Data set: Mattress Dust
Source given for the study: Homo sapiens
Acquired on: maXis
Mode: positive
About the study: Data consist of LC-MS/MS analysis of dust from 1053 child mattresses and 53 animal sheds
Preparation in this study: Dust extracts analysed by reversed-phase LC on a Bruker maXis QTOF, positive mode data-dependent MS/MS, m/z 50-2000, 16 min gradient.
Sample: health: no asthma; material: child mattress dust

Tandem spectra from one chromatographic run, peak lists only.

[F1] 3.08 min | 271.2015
strong (>30%): 271.2013
medium (5-30%): 97.0777 209.1648 227.1756

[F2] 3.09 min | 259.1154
strong (>30%): 257.1859 259.1145
medium (5-30%): 125.1077 141.1018 187.0936 195.1503 213.1608 239.1759
weak (<5%): 111.0962

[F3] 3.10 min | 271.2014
strong (>30%): 271.2011
medium (5-30%): 139.1231 153.1362 227.1753

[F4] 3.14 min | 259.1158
strong (>30%): 259.1153
medium (5-30%): 187.0948 201.1078 239.1758 257.1859
weak (<5%): 120.0803 125.1068 195.1487

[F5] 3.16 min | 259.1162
strong (>30%): 259.1154
medium (5-30%): 187.0955 201.1069

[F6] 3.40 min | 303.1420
strong (>30%): 231.1194 258.1710 303.1409
medium (5-30%): 242.1750 245.1344
weak (<5%): 301.2153

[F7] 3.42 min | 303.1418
strong (>30%): 303.1418
medium (5-30%): 196.1299 231.1201 245.1366 258.1679
weak (<5%): 246.1389

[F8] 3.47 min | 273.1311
strong (>30%): 201.1091 273.1308
medium (5-30%): 184.0770 202.1153
weak (<5%): 130.0638 202.0861 271.1163

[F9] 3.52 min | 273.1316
strong (>30%): 201.1093 273.1303
medium (5-30%): 202.1131 271.2012
weak (<5%): 143.0718 156.0822 202.0860 203.1158 215.1230 253.1923 271.1151

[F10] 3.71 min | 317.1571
strong (>30%): 245.1361 317.1568
medium (5-30%): 213.0450 231.0537 246.1389 315.1422
weak (<5%): 195.0322 227.1293 229.0103 243.1225 249.0610 259.1208

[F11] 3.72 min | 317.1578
strong (>30%): 245.1359 317.1576
medium (5-30%): 246.1386 259.1510 315.1411
weak (<5%): 241.1377 243.1186 257.1362 258.1347 259.1121

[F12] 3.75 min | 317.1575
strong (>30%): 245.1353 317.1567
medium (5-30%): 259.1503 315.1392
weak (<5%): 144.0837 201.1075 213.0406 246.1370 257.1391 258.1411 260.1514
